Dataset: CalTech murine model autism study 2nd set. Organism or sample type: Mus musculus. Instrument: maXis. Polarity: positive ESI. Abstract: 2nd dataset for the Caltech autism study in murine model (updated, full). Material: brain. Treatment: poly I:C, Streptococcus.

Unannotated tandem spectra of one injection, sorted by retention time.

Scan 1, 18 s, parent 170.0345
128.0132[1] 129.1723[1] 134.0619[1] 151.0536[3] 152.0240[21] 153.0206[3] 154.0186[1] 170.0346[100]

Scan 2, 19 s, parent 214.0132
122.0740[9] 127.0885[7] 129.0671[3] 151.0904[6] 151.1196[5] 153.1331[7] 169.1248[5] 172.1128[6] 196.1130[5] 199.1153[6] 214.0139[100]

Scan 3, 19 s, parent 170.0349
106.9615[2] 109.0789[2] 124.0854[1] 134.0636[2] 152.0262[20] 152.0724[2] 153.0241[3] 154.0209[2] 170.0355[100]

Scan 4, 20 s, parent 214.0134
76.0221[4] 105.0723[3] 118.1330[7] 127.0975[4] 136.0643[4] 153.0636[3] 169.0953[3] 171.0018[6] 196.0524[2] 212.0553[6] 214.0125[100]

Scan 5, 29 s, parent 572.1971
136.0631[72] 137.0477[62] 138.0506[3] 268.1066[100] 269.0915[16] 307.0486[4] 485.9820[3]

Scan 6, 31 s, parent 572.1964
136.0631[64] 137.0474[54] 138.0518[4] 268.1062[100] 269.1000[17]

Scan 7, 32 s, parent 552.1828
135.0321[4] 136.0637[9] 137.0468[6] 152.0579[100] 153.0607[7] 268.1056[27] 284.1014[32] 285.0994[5]

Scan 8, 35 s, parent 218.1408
85.0292[11] 86.0339[7] 100.9846[7] 102.0575[15] 115.0179[9] 117.0539[8] 128.0539[8] 130.1562[7] 133.0611[9] 142.0309[7] 159.0717[17] 189.0447[11] 192.9905[13] 198.0289[11] 200.1332[12] 200.9887[7] 203.0334[7] 209.0327[7] 211.0228[11] 215.0039[6] 218.1431[100]

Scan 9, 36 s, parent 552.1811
137.0478[9] 152.0584[100] 153.0601[10] 268.1033[7] 284.1001[36] 285.0956[6]

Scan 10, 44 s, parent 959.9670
135.0081[10] 140.0181[7] 167.0656[9] 232.0181[6] 252.0755[10] 268.9722[6] 291.0729[11] 338.1114[6] 403.0797[6] 408.8457[7] 424.9709[8] 426.8168[7] 480.9747[6] 490.9731[6] 561.9136[7] 635.0447[8] 637.4988[10] 662.5062[11] 688.0252[6] 698.6043[10] 708.8649[6] 720.7578[6] 723.4241[8] 771.9517[8] 779.9742[6] 783.3346[8] 808.0099[7] 811.9634[6] 825.5818[14] 844.8940[8] 859.8703[6] 900.9324[6] 921.9922[6] 942.7912[8] 958.0026[7] 959.9685[100]

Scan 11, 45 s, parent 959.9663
137.0441[5] 167.9436[6] 221.0963[5] 258.1085[6] 293.0243[5] 337.9097[6] 341.9363[4] 355.0683[4] 356.9194[6] 404.1462[5] 421.9993[6] 457.2552[8] 474.4150[7] 499.0520[9] 510.9579[4] 541.8416[4] 589.8332[3] 608.9647[6] 633.7421[4] 640.7872[6] 669.9931[5] 676.8749[6] 677.8291[5] 677.9756[5] 690.9474[6] 729.2415[7] 737.7871[4] 768.9307[4] 786.3944[7] 820.4169[7] 859.9602[11] 877.7457[6] 902.7227[6] 922.0098[6] 958.0002[12] 959.9623[100]

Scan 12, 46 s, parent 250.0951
100.0415[11] 128.0502[10] 136.0639[100] 138.1639[7] 150.0618[10] 164.9906[6] 166.0874[7] 177.0129[9] 179.0986[7] 209.0435[8] 212.9787[11] 216.0933[7] 226.9780[8] 230.9862[6] 236.9956[12] 250.0914[95]

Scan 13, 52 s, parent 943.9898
136.0616[9] 223.8102[11] 259.0542[8] 367.3109[5] 386.1176[6] 404.0459[7] 454.0522[6] 501.0523[5] 530.9601[5] 542.0085[6] 569.8511[4] 573.7444[7] 612.0959[6] 616.8978[7] 632.8252[5] 641.9515[7] 671.8959[5] 689.9987[6] 732.1226[4] 741.9044[10] 744.8354[5] 749.9612[4] 761.7347[9] 763.4322[8] 766.3741[6] 780.7526[3] 800.7197[5] 805.8973[6] 817.2631[7] 820.0521[5] 824.7331[6] 838.0579[9] 840.8420[6] 846.8199[6] 850.9579[5] 943.9954[100]

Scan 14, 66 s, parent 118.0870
89.9412[11] 118.0870[100]

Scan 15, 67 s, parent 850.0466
136.0671[9] 245.9398[7] 254.9762[9] 258.9588[8] 309.9813[8] 318.9439[6] 339.9509[6] 340.9222[9] 359.6602[14] 361.3403[6] 379.3552[7] 411.9344[10] 418.8326[8] 441.9931[9] 451.9566[12] 458.7255[7] 493.1333[7] 501.0048[6] 501.8960[7] 524.9009[8] 543.9582[8] 553.6516[7] 563.9200[7] 583.9674[6] 642.9984[7] 655.3575[8] 658.2502[7] 675.8912[7] 675.9955[13] 684.9919[7] 709.4047[7] 807.8792[12] 807.9223[12] 808.0048[100] 809.0113[19] 850.0425[26]

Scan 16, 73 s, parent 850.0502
140.0722[7] 155.9573[7] 218.9730[7] 234.9673[10] 245.0422[7] 245.9448[8] 248.9165[6] 299.9269[7] 339.9331[9] 348.9861[7] 356.1202[7] 359.9455[7] 450.4104[7] 452.9161[9] 521.8138[12] 524.8057[9] 538.8787[6] 563.9960[10] 600.3798[8] 621.4432[7] 655.9929[7] 675.9754[16] 723.2459[10] 735.4614[8] 745.3978[7] 775.9756[8] 798.9601[7] 803.6479[8] 807.7556[9] 807.9235[12] 807.9902[100] 808.1884[11] 808.9586[11] 809.0026[11] 810.0051[9] 850.0507[62]

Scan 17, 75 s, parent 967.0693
195.9553[6] 248.9182[4] 330.0762[6] 421.9947[5] 464.9108[5] 529.9730[4] 530.9831[4] 653.9501[5] 671.3361[5] 676.4499[11] 677.9725[18] 691.0105[5] 725.1513[5] 745.6941[5] 760.8430[9] 770.0045[5] 771.3151[5] 789.9816[10] 790.8152[9] 791.0327[5] 798.7694[4] 803.5574[8] 831.9504[4] 858.0057[4] 868.5299[6] 911.8999[6] 921.6717[12] 921.7504[4] 921.8864[4] 922.0089[100] 923.0150[37] 923.3796[7] 924.0237[8] 924.0656[7] 926.6602[4] 962.9604[4]

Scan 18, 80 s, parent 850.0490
152.0575[17] 212.9134[15] 245.9430[8] 286.9694[14] 299.9261[9] 301.9428[10] 320.8936[17] 328.9740[10] 391.9242[12] 431.9497[11] 440.0152[12] 444.9973[11] 449.8972[9] 486.9324[9] 543.9540[25] 567.1495[11] 585.8857[8] 614.9418[11] 633.1517[8] 635.9716[19] 636.9525[8] 645.0220[11] 653.3707[10] 667.9642[14] 675.9819[49] 683.3647[17] 693.9917[20] 694.8991[24] 696.9484[12] 713.9461[9] 747.3814[14] 807.9299[18] 807.9909[100] 809.0168[53] 810.0282[17] 850.0457[96]

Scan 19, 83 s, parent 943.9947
136.0637[7] 147.0787[6] 393.0360[4] 403.9806[5] 422.8390[4] 482.0363[6] 497.9775[4] 500.9319[8] 503.8535[9] 547.8003[5] 584.9344[3] 591.3276[8] 640.2637[8] 683.9853[4] 686.3262[4] 722.9380[5] 724.9452[4] 736.4188[5] 757.8801[5] 767.6618[5] 768.8750[3] 780.2838[10] 784.8044[5] 844.9506[3] 855.8832[7] 866.7783[6] 931.6108[5] 942.1190[5] 943.9925[100]

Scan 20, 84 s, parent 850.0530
163.0012[4] 177.9918[4] 231.1727[5] 319.9469[5] 328.9670[3] 339.9329[3] 341.0910[4] 343.0881[4] 355.0831[3] 403.8782[4] 410.8579[5] 451.9571[3] 480.0131[4] 519.3397[4] 531.3832[6] 543.9629[5] 547.2578[5] 563.9563[4] 652.7399[3] 669.9540[4] 675.9744[5] 680.5126[4] 694.0042[6] 704.4760[4] 710.9736[4] 749.5175[4] 751.1521[4] 757.0139[4] 800.8406[4] 807.9193[7] 808.0042[100] 808.0899[4] 809.0029[21] 809.2026[6] 847.1600[4] 850.0456[28]

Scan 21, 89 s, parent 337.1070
86.0972[6] 97.0242[8] 193.0034[9] 235.1730[7] 253.0109[9] 257.0502[5] 264.0363[10] 272.8470[6] 275.1697[5] 276.0670[9] 291.1009[11] 293.8795[11] 301.9991[6] 314.9729[12] 318.0258[7] 335.1186[11] 335.1372[13] 335.2569[7] 337.1089[100]

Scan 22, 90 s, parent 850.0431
115.0424[8] 120.0197[8] 136.0647[10] 212.9235[7] 245.9384[6] 258.9718[9] 319.9496[12] 330.9851[10] 334.0302[8] 337.1491[8] 344.0681[8] 359.0280[7] 386.8041[7] 429.9166[8] 437.0953[11] 479.9931[8] 481.9595[12] 557.8727[6] 561.9510[9] 563.9695[10] 585.9367[6] 594.1207[6] 597.7639[7] 608.5737[10] 618.7900[8] 633.8362[7] 655.9763[6] 675.9789[14] 716.9270[8] 717.2313[7] 741.4057[7] 790.9791[9] 807.9948[100] 808.9867[18] 809.0246[19] 850.0367[32]

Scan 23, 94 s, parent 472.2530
84.0453[9] 86.0624[4] 129.1037[14] 136.0665[19] 155.1576[4] 163.0024[4] 174.0101[5] 181.1320[4] 185.1146[5] 189.0816[5] 203.0988[5] 221.0050[5] 237.1381[4] 240.1333[4] 241.1144[4] 254.1580[5] 282.0606[5] 299.6926[4] 309.1375[5] 324.6833[4] 355.2414[5] 395.8420[4] 397.4658[5] 399.6915[6] 402.1991[5] 428.2233[4] 446.9801[5] 454.9673[6] 455.6833[5] 463.2519[12] 464.8031[5] 469.2492[6] 469.4670[4] 469.9773[5] 470.2375[8] 472.2507[100]

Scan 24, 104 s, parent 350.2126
86.0962[57] 106.0566[31] 120.0818[32] 129.1033[67] 130.0532[32] 130.0876[31] 136.0601[62] 137.0750[38] 141.1040[42] 155.1091[41] 159.1150[32] 164.0816[53] 164.1188[30] 165.1000[31] 169.0976[33] 171.1201[40] 183.1135[43] 187.0768[35] 200.1403[66] 201.1411[43] 203.1058[66] 205.0967[37] 228.1414[39] 245.0890[33] 255.1530[54] 258.1533[33] 272.1813[63] 272.9713[30] 312.1910[53] 329.1922[35] 333.1864[42] 339.1244[33] 341.0550[29] 348.1020[54] 348.1483[100] 348.2042[45]

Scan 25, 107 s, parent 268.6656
83.0140[11] 86.0989[15] 106.0053[10] 110.0743[23] 115.9619[11] 120.0804[16] 130.0558[8] 130.0908[10] 136.0877[10] 137.0689[10] 139.0286[9] 148.0251[9] 149.0175[13] 156.0785[100] 162.1032[17] 174.1348[13] 177.1155[10] 196.1457[10] 207.1004[10] 207.1228[16] 209.0347[9] 213.0730[9] 216.0362[10] 217.0533[9] 221.1100[8] 227.1963[16] 235.1193[27] 236.1282[14] 246.1162[11] 252.1334[12] 253.0862[9] 253.1320[86] 254.0583[10] 254.1308[24] 261.0894[11] 267.1378[14]

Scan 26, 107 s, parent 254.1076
78.0374[32] 84.0429[29] 84.0826[38] 95.0850[45] 105.0063[22] 112.0505[79] 123.0535[57] 123.0895[47] 124.0409[30] 130.0513[53] 132.0114[26] 132.1000[37] 133.0543[33] 135.0585[39] 161.0700[57] 165.0562[28] 167.0941[43] 171.0992[62] 173.0511[20] 178.0705[29] 189.0708[62] 190.1231[37] 191.9624[20] 200.0405[37] 202.0929[68] 207.0796[68] 207.1388[22] 208.0824[28] 209.1270[30] 217.0195[30] 234.0641[30] 235.0776[100] 236.0886[30] 236.1103[26] 237.1308[34] 238.0665[34]

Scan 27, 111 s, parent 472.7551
86.0969[35] 110.0710[13] 115.0901[12] 120.0806[12] 124.0404[11] 129.1009[12] 130.0534[14] 133.0681[8] 136.0764[10] 143.0640[8] 143.0828[29] 162.1076[9] 183.1501[9] 187.0761[11] 189.0298[7] 199.1088[7] 200.1022[8] 201.1049[10] 207.1231[7] 212.1415[7] 213.0925[16] 226.1215[12] 247.0890[9] 276.1508[8] 300.1907[11] 316.1908[12] 322.1563[7] 401.1344[11] 418.2244[9] 429.8145[8] 443.1927[12] 467.1589[11] 470.0739[9] 470.2766[17] 470.9327[13] 472.7539[100]

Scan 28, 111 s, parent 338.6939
85.0772[5] 104.0592[5] 112.0891[6] 122.0907[5] 129.1055[8] 130.0620[4] 136.0638[6] 154.1246[8] 159.1139[4] 169.1035[4] 170.0137[5] 178.0763[5] 188.0831[5] 191.0433[5] 195.0221[4] 195.1180[9] 229.1317[5] 240.1447[9] 253.0770[5] 257.1588[6] 275.0529[8] 292.1668[4] 295.0984[4] 301.1676[5] 304.1260[6] 305.1639[9] 306.2015[5] 314.8426[5] 318.1879[5] 322.1851[11] 323.1902[5] 329.7061[6] 335.6599[7] 337.1040[25] 337.1759[11] 338.6960[100]

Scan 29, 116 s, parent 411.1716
86.0918[7] 104.0565[3] 120.0820[100] 121.0858[25] 127.0887[5] 132.0140[4] 136.0774[5] 150.0579[11] 151.0686[4] 154.0490[3] 155.0806[3] 162.0937[4] 201.1270[5] 202.0745[3] 215.9655[3] 217.1254[4] 227.0984[6] 234.1270[5] 244.1374[3] 249.1158[3] 262.1227[26] 263.1260[7] 277.1421[3] 297.1290[11] 300.1095[5] 343.1895[3] 344.1997[3] 392.1212[3] 393.0074[4] 393.1454[5] 394.1696[4] 400.1920[4] 402.1830[3] 409.1820[5] 409.4914[4] 411.1704[25]

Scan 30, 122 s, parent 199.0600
132.9759[7] 140.9771[9] 141.0541[9] 147.0022[5] 153.9653[7] 153.9911[6] 156.0408[8] 162.0578[11] 164.0098[12] 175.1208[7] 177.9798[8] 182.1193[8] 185.0162[9] 196.9941[9] 199.0596[100]

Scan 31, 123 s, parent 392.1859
84.0452[10] 86.0962[33] 120.0816[100] 129.1018[8] 131.0533[9] 136.0616[8] 136.0807[11] 137.0832[8] 145.0211[9] 146.0672[10] 149.0183[8] 153.1012[8] 160.0873[10] 190.0846[8] 202.1215[8] 223.1111[11] 245.0825[8] 247.1599[8] 262.1277[20] 263.1234[13] 275.0550[11] 279.1729[9] 311.1503[10] 317.0685[10] 331.0838[7] 336.2316[9] 356.1780[7] 371.1695[11] 375.2069[15] 376.2219[10] 390.1575[8] 390.2011[18] 390.2431[8]

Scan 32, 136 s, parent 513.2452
84.0443[40] 86.0980[29] 91.0577[13] 120.0813[48] 129.1035[70] 146.0661[30] 148.0901[13] 159.1030[14] 195.0558[13] 201.0919[24] 218.1146[24] 246.0739[12] 249.1291[23] 256.1429[15] 261.1512[14] 277.1156[25] 303.1017[47] 312.1772[13] 329.1850[18] 346.1877[16] 371.2288[14] 376.7204[17] 398.1780[12] 414.1764[38] 417.7134[15] 421.0767[13] 427.2100[19] 446.7492[17] 451.1772[24] 468.7326[14] 477.2466[22] 482.5436[15] 494.2322[15] 510.2445[27] 511.2367[20] 513.2466[100]

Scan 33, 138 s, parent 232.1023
98.9758[4] 104.0566[7] 112.0763[6] 114.9695[5] 116.0688[7] 124.0786[6] 125.0593[4] 127.0787[6] 133.0130[4] 133.0323[8] 138.0925[33] 141.0677[5] 142.0897[3] 174.1583[6] 179.9726[4] 186.0992[20] 189.1117[3] 190.0892[16] 190.9629[5] 216.1121[4] 221.0739[4] 232.1045[100]

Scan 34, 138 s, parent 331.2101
79.0540[4] 87.0497[4] 98.9855[4] 111.0438[4] 113.0579[6] 137.0462[4] 149.0631[19] 150.0577[7] 151.0504[5] 161.1327[5] 181.1020[4] 189.1475[5] 210.1339[5] 214.1224[5] 219.0933[5] 233.0693[5] 245.0755[4] 248.2501[6] 253.0558[6] 255.0431[4] 260.0831[6] 269.0633[6] 298.1356[6] 299.1605[5] 300.0010[6] 305.0797[4] 306.1482[7] 311.1895[11] 312.2600[4] 316.9336[5] 317.8153[6] 318.2989[5] 320.1149[4] 329.1283[12] 329.1965[21] 331.2113[100]

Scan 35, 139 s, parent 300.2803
114.0534[5] 124.1191[5] 130.0523[4] 140.1144[4] 140.1450[18] 146.0625[5] 148.0464[3] 151.1182[7] 173.1033[6] 175.0383[7] 175.0920[5] 180.0167[5] 181.1070[3] 188.0469[3] 208.1696[6] 209.1487[11] 217.1078[4] 220.9648[4] 254.0761[4] 255.0429[4] 258.9981[3] 264.2360[5] 273.2141[4] 277.3358[7] 282.1171[3] 282.1546[4] 283.2684[4] 284.1606[5] 287.1246[6] 291.9950[4] 298.1679[3] 300.2822[100]

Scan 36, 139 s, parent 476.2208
86.0973[17] 97.0673[4] 107.0845[5] 123.0549[4] 143.1222[7] 162.0223[4] 167.0258[4] 177.0357[4] 189.0450[5] 201.1240[19] 208.1382[5] 261.1516[4] 268.0292[4] 270.1164[7] 294.1357[4] 306.8271[4] 328.1562[4] 338.1911[5] 348.1812[5] 355.1785[3] 361.6918[4] 363.8492[4] 363.8926[4] 380.1815[5] 386.7202[4] 395.1704[5] 395.7055[7] 418.7122[6] 431.1742[4] 460.0047[4] 467.6949[6] 469.2340[6] 474.1810[5] 474.2344[3] 474.7168[4] 476.2230[100]

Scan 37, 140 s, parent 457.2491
79.0541[15] 86.0983[31] 116.0400[8] 134.0455[24] 141.0968[10] 155.1085[8] 156.1014[19] 170.0611[9] 183.1137[15] 183.1522[18] 197.1392[11] 201.1232[100] 202.1295[28] 211.1439[12] 229.0837[9] 229.1209[36] 230.1348[10] 247.1336[9] 261.1601[8] 272.1223[10] 276.1785[14] 284.1143[9] 325.1748[10] 325.1887[11] 334.1908[26] 334.6843[20] 335.1894[9] 342.2025[17] 343.3959[8] 344.1687[13] 349.6626[12] 390.7311[22] 392.4658[8] 404.1979[10] 424.2049[9] 428.2104[11]

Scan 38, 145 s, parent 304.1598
76.0190[9] 85.0634[8] 86.9889[11] 97.1009[6] 108.0953[6] 130.0520[10] 132.0105[11] 134.0926[6] 137.0083[8] 164.9867[8] 168.0713[8] 168.1422[8] 169.0733[8] 177.0061[9] 179.0751[7] 186.1234[6] 192.9653[6] 200.0113[7] 212.1108[14] 217.1264[7] 218.0894[9] 223.9952[10] 246.1185[8] 247.0867[8] 247.1198[7] 251.2037[10] 258.1394[7] 258.1535[7] 260.1009[10] 262.1203[7] 272.0840[7] 286.2841[15] 302.2124[7] 302.2451[12] 302.2661[11] 304.1596[100]

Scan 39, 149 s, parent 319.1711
86.0973[33] 130.0460[11] 132.1082[11] 133.9706[9] 146.0625[12] 146.1173[100] 148.0469[20] 163.0836[9] 178.0733[13] 180.0503[11] 187.1014[8] 189.0562[16] 197.1577[10] 200.0744[10] 220.0114[19] 224.9375[10] 227.1852[13] 228.0610[14] 246.0032[10] 246.1797[14] 249.1285[7] 255.0269[10] 263.1240[11] 266.1406[11] 268.8835[10] 271.1699[8] 272.0801[8] 276.9623[12] 296.0875[17] 299.1338[7] 299.2041[7] 308.0298[10] 310.0306[8] 317.1674[18] 317.2056[9]

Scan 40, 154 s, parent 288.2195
98.0633[24] 108.0916[10] 116.0666[8] 140.0713[12] 152.0699[14] 156.0735[9] 171.0043[8] 176.0955[21] 198.1561[7] 199.0980[10] 201.0429[10] 202.0827[5] 209.8701[6] 227.1581[9] 238.1174[8] 239.0533[10] 245.0661[6] 269.9787[9] 270.2026[10] 288.2181[100]
